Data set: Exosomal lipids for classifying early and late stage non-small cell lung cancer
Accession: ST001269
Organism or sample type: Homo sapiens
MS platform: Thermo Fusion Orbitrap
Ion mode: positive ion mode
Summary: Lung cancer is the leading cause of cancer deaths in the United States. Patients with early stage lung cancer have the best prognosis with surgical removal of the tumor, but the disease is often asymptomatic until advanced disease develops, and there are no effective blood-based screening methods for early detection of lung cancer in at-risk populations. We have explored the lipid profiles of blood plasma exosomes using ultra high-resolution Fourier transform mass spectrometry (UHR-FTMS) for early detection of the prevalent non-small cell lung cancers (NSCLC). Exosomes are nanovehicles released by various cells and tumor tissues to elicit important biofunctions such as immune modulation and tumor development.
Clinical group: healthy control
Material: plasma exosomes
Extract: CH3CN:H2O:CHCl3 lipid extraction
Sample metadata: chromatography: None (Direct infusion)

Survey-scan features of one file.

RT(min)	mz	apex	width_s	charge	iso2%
1.95	476.307	8.6e5	38	1	-
1.95	244.263	7.2e5	65	-	-
1.95	344.228	6.6e5	38	-	-
1.95	520.333	6.6e5	38	-	-
1.95	529.462	6.5e5	43	1	-
1.95	221.154	6.3e5	38	-	-
1.95	251.201	5.0e5	32	-	-
1.95	564.359	3.6e5	59	-	-
1.95	179.107	3.4e5	32	-	-
1.95	693.484	3.1e5	38	-	-
1.95	272.295	2.9e5	70	-	-
1.95	209.117	2.7e5	27	-	-
1.95	548.504	2.7e5	38	-	-
1.95	516.302	2.5e5	38	-	-
1.95	255.159	2.5e5	38	-	-
1.95	249.185	2.3e5	38	-	-
1.95	173.448	2.2e5	32	-	-
1.95	560.328	2.1e5	38	-	-
1.95	327.201	1.9e5	38	-	-
1.95	253.180	1.9e5	32	-	-
1.95	578.514	1.9e5	43	-	-
1.95	472.275	1.9e5	32	-	-
1.95	236.173	1.8e5	38	-	-
1.95	608.385	1.8e5	43	-	-
1.95	906.710	1.8e5	65	-	-
1.95	605.373	1.8e5	27	-	-
1.95	180.138	1.7e5	27	-	-
1.95	371.228	1.7e5	38	-	-
1.95	283.190	1.6e5	27	-	-
1.95	236.177	1.6e5	38	-	-
1.95	217.159	1.6e5	38	-	-
1.95	205.159	1.4e5	43	-	-
1.95	473.399	1.2e5	32	-	-
1.95	300.326	1.2e5	22	-	-
1.95	660.426	1.2e5	38	-	-
1.95	915.821	9.2e4	22	-	-
2.04	1198.521	1.3e5	27	-	-
2.70	647.459	1.4e6	259	1	10
2.70	428.254	1.4e5	22	-	-
2.79	624.847	1.0e5	44	-	-
2.97	903.820	1.7e6	38	-	-
2.97	846.755	1.3e6	38	-	-
2.97	820.739	1.0e6	38	-	-
2.97	905.757	6.8e5	54	-	-
2.97	794.723	5.6e5	38	-	-
2.97	909.788	1.8e5	162	1	-
2.97	883.769	1.6e5	172	-	-
3.06	877.805	2.0e6	49	-	-
3.06	548.504	8.8e5	204	1	-
3.06	796.738	3.0e5	38	-	-
3.06	437.186	1.6e5	188	-	-
3.06	702.864	1.5e5	65	-	-
3.06	556.860	1.5e5	194	-	-
3.06	1002.795	1.4e5	91	-	-
3.06	278.687	1.4e5	167	-	-
3.06	186.222	1.3e5	48	-	-
3.06	858.755	1.2e5	140	-	-
3.06	883.766	1.2e5	65	-	-
3.06	787.669	1.2e5	49	-	-
3.06	573.161	1.1e5	48	-	-
3.06	669.629	1.1e5	65	-	-
3.06	287.277	1.0e5	38	-	-
3.06	692.625	9.7e4	38	-	-
3.06	236.173	9.7e4	32	-	-
3.06	848.539	9.5e4	38	-	-
3.06	799.679	9.2e4	48	-	-
3.15	545.367	3.7e5	253	-	-
3.15	195.123	2.3e5	242	-	-
3.15	826.698	1.7e5	81	-	-
3.15	569.333	1.5e5	86	-	-
3.15	420.885	1.4e5	167	-	-
3.15	318.218	1.3e5	75	-	-
3.15	836.616	1.2e5	32	-	-
3.15	459.298	1.0e5	59	-	-
3.15	371.316	9.7e4	48	-	-
3.24	389.257	1.5e5	48	-	-
3.24	428.250	1.1e5	87	-	-
3.24	660.426	9.8e4	65	-	-
3.33	812.616	3.6e5	65	-	-
3.33	569.460	2.6e5	70	-	-
3.33	516.302	1.9e5	108	-	-
3.33	428.255	1.8e5	48	-	-
3.33	472.275	1.5e5	172	-	-
3.33	604.354	1.4e5	97	-	-
3.33	641.149	1.4e5	188	-	-
3.33	446.120	1.3e5	27	-	-
3.33	752.565	1.3e5	48	-	-
3.33	869.742	1.3e5	54	-	-
3.33	344.207	1.1e5	38	-	-
3.33	520.421	1.1e5	91	-	-
3.33	397.201	1.0e5	32	-	-
3.42	793.609	3.4e5	248	1	-
3.42	1564.252	8.9e4	59	-	-
3.51	905.757	7.3e5	27	-	-
3.51	464.143	1.6e5	194	-	-
3.51	687.442	1.2e5	188	-	-
3.51	732.554	1.2e5	86	-	-
3.60	167.070	1.6e5	81	-	-
3.78	877.805	2.5e6	43	-	-
3.78	903.820	2.1e6	54	-	-
